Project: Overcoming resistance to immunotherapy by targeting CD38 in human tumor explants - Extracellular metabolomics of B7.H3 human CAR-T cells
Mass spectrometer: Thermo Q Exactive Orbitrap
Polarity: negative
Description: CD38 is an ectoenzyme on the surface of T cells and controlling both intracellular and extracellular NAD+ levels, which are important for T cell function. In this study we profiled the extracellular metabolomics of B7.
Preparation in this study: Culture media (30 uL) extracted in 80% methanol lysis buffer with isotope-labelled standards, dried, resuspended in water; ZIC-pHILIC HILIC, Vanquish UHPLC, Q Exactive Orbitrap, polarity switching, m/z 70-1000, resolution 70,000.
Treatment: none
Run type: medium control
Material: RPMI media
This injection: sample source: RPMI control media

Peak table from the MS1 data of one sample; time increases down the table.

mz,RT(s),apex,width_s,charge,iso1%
204.970,1059,1.3e6,34,-,-
719.431,1059,1.2e6,18,-,-
896.039,1059,1.2e6,16,-,-
387.878,1059,1.1e6,22,-,-
917.702,1059,1.1e6,19,-,-
392.854,1059,1.1e6,13,-,-
162.969,1059,1.0e6,31,-,-
454.851,1059,9.9e5,19,-,-
984.676,1059,9.9e5,21,-,-
810.073,1059,9.4e5,21,-,-
667.282,1059,6.9e5,24,-,-
612.746,1059,5.5e5,9,-,-
87.974,1059,5.5e5,24,-,-
87.972,1059,5.3e5,22,-,-
93.861,1059,5.1e5,21,-,-
373.884,1059,5.0e5,19,-,-
208.954,1059,4.8e5,25,-,-
97.524,1059,3.7e5,17,-,-
97.526,1059,3.3e5,16,-,-
294.920,1060,2.1e6,9,-,-
271.937,1060,1.9e6,16,-,-
749.764,1060,1.9e6,24,-,-
180.926,1060,1.0e6,22,-,-
705.772,1060,9.9e5,14,-,-
966.348,1060,9.8e5,8,-,-
922.048,1060,9.1e5,13,-,-
349.389,1060,8.0e5,24,-,-
540.819,1060,7.7e5,19,-,-
833.744,1060,7.6e5,22,-,-
354.892,1060,7.0e5,27,-,-
99.747,1060,3.7e5,19,-,-
163.015,1060,3.7e5,16,-,-
277.924,1062,2.4e6,24,-,-
979.345,1062,1.6e6,21,-,-
237.932,1062,6.6e5,18,-,-
929.374,1062,5.3e5,6,-,-
205.965,1063,1.9e6,15,-,-
984.175,1063,1.6e6,18,-,-
124.001,1063,1.5e6,31,-,-
860.718,1063,1.4e6,22,-,-
768.083,1063,1.3e6,15,-,-
188.956,1063,1.2e6,33,-,-
527.328,1063,1.1e6,24,-,-
323.905,1063,1.0e6,16,-,-
343.896,1063,9.6e5,31,-,-
944.358,1063,8.4e5,23,-,-
377.901,1063,8.0e5,19,-,-
720.266,1063,7.5e5,23,-,-
704.107,1063,7.4e5,26,-,-
761.256,1063,7.1e5,19,-,-
165.973,1063,6.7e5,22,-,-
417.893,1063,5.7e5,13,-,-
351.889,1063,5.1e5,6,-,-
100.219,1063,5.0e5,29,-,-
354.859,1063,3.9e5,11,-,-
296.918,1064,1.9e6,27,-,-
362.890,1064,1.7e6,29,-,-
400.846,1064,1.3e6,27,-,-
972.683,1064,1.2e6,10,-,-
162.950,1064,1.1e6,31,-,-
874.050,1064,1.0e6,14,-,-
684.110,1064,8.6e5,26,-,-
400.832,1064,8.0e5,27,-,-
653.793,1064,7.0e5,24,-,-
222.926,1064,5.2e5,23,-,-
295.404,1065,2.5e6,27,-,-
754.419,1065,2.0e6,16,-,-
719.096,1065,1.9e6,13,-,-
256.926,1065,1.9e6,30,-,-
162.954,1065,1.9e6,37,-,-
601.804,1065,1.7e6,21,-,-
838.394,1065,1.7e6,19,3,79
73.978,1065,1.2e6,22,-,-
909.036,1065,1.1e6,25,3,83
979.677,1065,1.1e6,6,-,-
888.042,1065,1.1e6,14,-,-
845.395,1065,1.1e6,16,3,194
376.906,1065,1.1e6,19,-,-
76.200,1065,9.8e5,23,-,-
823.410,1065,8.8e5,15,-,-
931.359,1065,8.7e5,16,-,-
82.087,1065,7.5e5,25,-,-
434.855,1065,5.9e5,25,-,-
83.725,1065,4.5e5,30,-,-
813.736,1066,2.6e6,19,-,-
966.014,1066,2.6e6,8,-,-
789.741,1066,2.4e6,7,-,-
296.907,1066,2.3e6,18,-,-
580.312,1066,2.2e6,26,2,88
162.953,1066,2.1e6,30,-,-
895.704,1066,1.7e6,19,-,-
91.639,1066,1.7e6,23,-,-
951.191,1066,1.6e6,23,2,77
683.775,1066,1.5e6,24,-,-
919.700,1066,1.5e6,11,-,-
790.075,1066,1.5e6,15,-,-
311.930,1066,1.4e6,17,-,-
79.865,1066,1.4e6,23,-,-
91.637,1066,1.3e6,24,-,-
79.864,1066,1.2e6,23,-,-
732.761,1066,1.2e6,13,-,-
931.025,1066,1.1e6,18,-,-
73.977,1066,1.0e6,23,-,-
417.861,1066,1.0e6,11,-,-
782.079,1066,9.8e5,10,-,-
739.428,1066,9.7e5,11,-,-
70.313,1066,9.6e5,22,-,-
356.904,1066,9.6e5,24,-,-
103.413,1066,9.0e5,24,-,-
103.411,1066,8.9e5,23,-,-
100.001,1066,8.6e5,25,-,-
76.198,1066,8.4e5,23,-,-
314.918,1066,8.3e5,26,-,-
858.732,1066,8.1e5,14,-,-
85.752,1066,7.5e5,25,-,-
360.892,1066,6.7e5,30,-,-
85.751,1066,6.5e5,25,-,-
82.085,1066,6.4e5,25,-,-
547.325,1066,5.6e5,13,-,-
699.775,1066,5.3e5,10,-,-
940.690,1066,5.2e5,9,-,-
939.703,1066,5.2e5,8,-,-
904.201,1066,4.9e5,11,-,-
522.862,1066,4.2e5,14,-,-
898.208,1067,2.5e6,21,2,66
931.191,1067,2.5e6,19,-,-
270.928,1067,2.2e6,30,-,-
825.061,1067,2.2e6,11,-,-
860.384,1067,2.0e6,18,-,-
454.351,1067,1.9e6,13,-,-
873.715,1067,1.8e6,16,-,-
803.071,1067,1.6e6,19,3,90
855.727,1067,1.4e6,9,-,-
270.942,1067,1.3e6,22,-,-
183.983,1067,1.3e6,21,-,-
402.883,1067,1.2e6,16,-,-
774.751,1067,1.1e6,9,-,-
661.449,1067,1.1e6,16,-,-
697.107,1067,8.9e5,19,-,-
124.971,1067,8.3e5,9,-,-
759.760,1067,6.9e5,21,-,-
70.311,1067,6.9e5,24,-,-
830.738,1067,6.7e5,10,-,-
230.947,1067,6.7e5,16,-,-
586.817,1067,6.5e5,23,-,-
378.902,1067,5.1e5,24,-,-
750.266,1067,5.0e5,8,-,-
150.962,1067,4.8e5,19,-,-
99.748,1067,4.1e5,16,-,-
707.771,1068,2.3e6,23,-,-
294.920,1068,1.5e6,13,-,-
335.397,1068,1.5e6,23,-,-
313.917,1068,1.3e6,30,-,-
746.755,1068,1.3e6,7,-,-
825.395,1068,1.1e6,14,-,-
268.939,1068,9.6e5,13,-,-
867.220,1068,7.2e5,16,-,-
334.922,1068,6.7e5,13,-,-
961.692,1068,5.9e5,7,-,-
254.928,1068,5.7e5,34,-,-
163.015,1068,4.6e5,11,-,-
93.859,1068,4.2e5,23,-,-
760.755,1070,2.7e6,24,-,-
190.954,1070,2.0e6,36,-,-
508.834,1070,2.0e6,24,-,-
162.965,1070,2.0e6,31,-,-
692.784,1070,1.7e6,22,-,-
932.696,1070,1.6e6,23,-,-
334.912,1070,1.3e6,27,-,-
817.399,1070,1.2e6,21,-,-
590.814,1070,1.2e6,26,-,-
643.797,1070,8.3e5,24,-,-
844.080,1070,6.1e5,13,-,-
262.919,1070,6.1e5,11,-,-
980.015,1070,4.1e5,10,-,-
187.960,1070,4.0e5,28,-,-
228.839,1070,3.9e5,24,-,-
96.970,1070,3.3e5,10,-,-
378.885,1071,1.5e6,30,-,-
228.947,1071,1.0e6,13,-,-
294.886,1071,8.9e5,22,-,-
369.385,1071,7.4e5,11,-,-
273.924,1071,5.1e5,10,-,-
403.875,1072,4.0e5,13,-,-
228.943,1073,1.8e6,14,-,-
655.290,1073,1.4e6,19,-,-
228.922,1073,1.2e6,10,-,-
237.932,1073,6.2e5,9,-,-
84.009,1073,5.6e5,81,-,-
189.942,1074,1.9e6,34,-,-
184.963,1074,4.5e5,14,-,-
266.928,1074,3.9e5,16,-,-
485.853,1074,2.9e5,8,-,-
91.740,1074,2.6e5,17,-,-
759.409,1075,1.1e6,8,-,-
808.060,1075,8.8e5,7,-,-
694.266,1075,6.4e5,8,-,-
182.923,1075,3.4e5,7,-,-
779.732,1076,2.5e6,9,-,-
799.727,1076,2.0e6,9,1,21
885.696,1076,1.5e6,7,-,-
938.677,1076,1.5e6,7,-,-
794.730,1076,1.3e6,5,-,-
641.282,1076,7.7e5,7,2,117
958.677,1076,6.8e5,10,-,-
768.743,1076,6.4e5,7,-,-
737.417,1076,5.6e5,8,-,-
386.880,1076,4.5e5,11,-,-
100.982,1076,4.0e5,11,-,-
372.893,1076,3.5e5,15,-,-
141.981,1076,2.8e5,8,-,-
852.712,1078,1.5e6,10,-,-
905.692,1078,1.2e6,8,-,-
534.813,1078,9.4e5,8,-,-
662.774,1078,8.6e5,8,-,-
674.269,1078,8.5e5,7,2,84
830.052,1078,8.5e5,5,-,-
688.765,1078,7.8e5,6,-,-
102.990,1078,6.7e5,37,-,-
568.302,1078,6.5e5,5,2,75
554.812,1078,4.0e5,7,-,-
163.112,1078,2.4e5,56,-,-
587.797,1079,2.7e6,7,-,-
832.713,1079,2.1e6,9,-,-
409.356,1079,1.6e6,9,-,-
621.286,1079,9.2e5,6,2,87
724.087,1079,7.4e5,9,-,-
747.247,1079,6.1e5,6,2,95
800.230,1079,4.7e5,8,2,91
163.016,1079,3.7e5,9,-,-
173.957,1079,3.4e5,11,-,-
162.971,1079,3.4e5,10,-,-
462.338,1079,2.9e5,7,-,-
701.750,1080,2.5e6,6,1,21
342.882,1080,2.3e6,8,-,-
461.836,1080,2.1e6,9,-,-
668.763,1080,1.7e6,10,-,-
754.733,1080,1.4e6,6,1,30
787.719,1080,1.4e6,6,1,34
807.715,1080,1.3e6,7,-,-
356.374,1080,1.1e6,13,-,-
860.699,1080,8.7e5,5,-,-
924.681,1080,8.5e5,8,-,-
232.924,1080,7.3e5,18,-,-
670.762,1080,6.8e5,7,-,-
913.680,1080,6.4e5,6,-,-
682.257,1080,4.4e5,5,2,121
514.817,1080,3.6e5,9,-,-
322.886,1080,3.3e5,8,-,-
681.754,1081,2.3e6,7,1,23
648.767,1081,1.9e6,7,1,24
575.788,1081,1.7e6,7,-,-
595.783,1081,1.2e6,9,1,42
656.753,1081,1.1e6,7,-,-
376.370,1081,9.3e5,11,-,-
795.705,1081,7.2e5,6,1,33
774.729,1081,6.5e5,7,-,-
72.969,1081,5.9e5,3,-,-
542.801,1081,4.9e5,7,-,-
893.684,1081,4.7e5,7,-,-
858.676,1081,4.3e5,8,-,-
708.758,1081,3.7e5,8,-,-
469.823,1082,1.7e6,8,-,-
962.640,1082,1.4e6,8,-,-
302.890,1082,1.1e6,10,-,-
709.737,1082,7.8e5,6,-,-
750.711,1083,2.5e6,7,1,18
856.676,1083,2.3e6,8,-,-
288.895,1083,2.2e6,14,-,-
328.887,1083,1.6e6,11,-,-
636.758,1083,1.6e6,7,1,24
500.823,1083,1.4e6,11,-,-
583.775,1083,1.3e6,7,-,-
689.741,1083,1.3e6,7,-,-
684.739,1083,1.1e6,9,-,-
603.770,1083,1.1e6,8,-,-
742.722,1083,8.8e5,7,1,36
815.703,1083,6.4e5,7,-,-
364.361,1083,6.2e5,8,-,-
417.343,1083,6.1e5,10,-,-
717.724,1083,6.0e5,6,-,-
697.728,1083,5.9e5,8,1,46
394.859,1083,5.5e5,9,-,-
384.357,1083,4.9e5,6,-,-
272.900,1083,4.8e5,12,-,-
770.708,1083,4.1e5,7,-,-
606.788,1083,4.0e5,9,-,-
372.877,1083,3.8e5,5,-,-
803.692,1083,3.7e5,6,-,-
220.944,1083,3.4e5,9,-,-
262.916,1083,3.2e5,6,-,-
293.898,1083,2.9e5,9,-,-
378.864,1083,2.9e5,8,-,-
790.703,1083,2.6e5,7,-,-
391.842,1084,1.4e6,7,1,32
766.685,1084,1.4e6,9,1,23
477.810,1084,1.3e6,8,1,24
516.797,1084,1.3e6,10,-,-
611.759,1084,9.6e5,5,1,28
978.613,1084,8.5e5,7,-,-
664.741,1084,7.9e5,7,-,-
591.762,1084,7.2e5,7,-,-
652.732,1084,6.9e5,7,-,-
672.728,1084,5.4e5,8,-,-
218.926,1084,4.8e5,14,-,-
622.763,1084,4.8e5,8,-,-
180.938,1084,4.2e5,15,-,-
686.738,1084,4.2e5,7,-,-
725.711,1084,3.6e5,7,-,-
371.846,1086,2.3e6,8,1,35
660.719,1086,1.9e6,10,1,18
222.923,1086,1.7e6,14,-,-
872.650,1086,1.3e6,8,-,-
485.797,1086,1.2e6,8,1,35
888.623,1086,8.3e5,8,-,-
599.748,1086,7.0e5,8,1,24
700.712,1086,6.6e5,8,-,-
705.715,1086,5.8e5,6,-,-
425.330,1086,5.0e5,7,-,-
874.649,1086,4.1e5,7,-,-
994.587,1086,3.8e5,7,-,-
778.695,1086,3.5e5,6,-,-
680.716,1086,3.1e5,6,-,-
558.777,1086,2.7e5,8,-,-
379.833,1087,9.0e5,9,1,34
619.746,1087,5.8e5,6,1,58
501.771,1087,5.6e5,9,1,45
399.829,1087,4.6e5,10,-,-
702.711,1087,3.3e5,6,-,-
733.698,1087,2.7e5,9,-,-
400.830,1087,2.5e5,9,-,-
594.746,1088,2.0e6,10,-,-
556.752,1088,1.2e6,9,-,-
490.779,1088,1.1e6,9,-,-
300.872,1088,1.0e6,10,-,-
782.659,1088,9.9e5,9,-,-
161.957,1088,8.4e5,17,-,-
493.784,1088,8.2e5,8,1,36
344.862,1088,6.7e5,13,-,-
904.597,1088,5.7e5,9,-,-
410.833,1088,5.3e5,10,-,-
607.735,1088,5.3e5,7,-,-
638.737,1088,4.8e5,9,-,-
713.702,1088,4.4e5,8,-,-
627.733,1088,4.2e5,6,-,-
654.711,1088,3.9e5,10,-,-
678.693,1088,3.9e5,9,-,-
628.733,1088,3.1e5,8,-,-
721.689,1088,2.9e5,8,-,-
890.622,1088,2.9e5,7,-,-
158.950,1088,2.6e5,12,-,-
722.688,1088,2.5e5,8,-,-
504.755,1089,2.0e6,12,-,-
676.694,1089,1.3e6,9,-,-
532.771,1089,1.3e6,9,-,-
440.802,1089,1.2e6,10,1,41
610.722,1089,1.0e6,10,-,-
798.633,1089,6.2e5,10,-,-
426.807,1089,5.4e5,13,-,-
238.897,1089,5.2e5,16,-,-
716.686,1089,4.7e5,10,-,-
596.744,1089,4.3e5,10,-,-
615.724,1089,3.9e5,9,-,-
388.852,1089,3.8e5,13,-,-
612.720,1089,3.6e5,9,-,-
784.658,1089,3.1e5,10,-,-
360.836,1089,3.0e5,19,-,-
774.672,1089,2.9e5,6,-,-
306.867,1089,2.7e5,10,-,-
509.758,1089,2.7e5,8,-,-
156.952,1090,2.8e6,20,-,-
570.728,1090,2.0e6,12,-,-
304.869,1090,1.7e6,16,-,-
548.745,1090,8.4e5,12,-,-
692.668,1090,6.2e5,13,-,-
506.753,1090,5.9e5,13,-,-
572.726,1090,5.9e5,12,-,-
196.906,1090,5.8e5,17,-,-
626.695,1090,5.0e5,12,-,-
404.825,1090,4.2e5,13,-,-
282.887,1090,4.2e5,17,-,-
387.820,1090,3.9e5,10,-,-
668.706,1090,3.5e5,8,-,-
550.743,1090,3.5e5,9,-,-
920.570,1090,3.0e5,10,-,-
635.720,1090,3.0e5,10,1,65
670.684,1090,2.9e5,13,-,-
517.744,1090,2.6e5,5,-,-
520.729,1091,7.0e5,15,-,-
119.001,1091,5.7e5,24,-,-
814.606,1091,4.0e5,13,-,-
456.776,1091,3.1e5,10,-,-
177.931,1091,3.1e5,16,-,-
732.659,1091,2.7e5,7,-,-
316.846,1091,2.6e5,10,-,-
708.642,1091,2.5e5,15,-,-
586.701,1092,9.4e5,14,-,-
97.984,1092,5.4e5,26,-,-
623.711,1092,3.3e5,9,-,-
677.695,1092,2.8e5,9,-,-
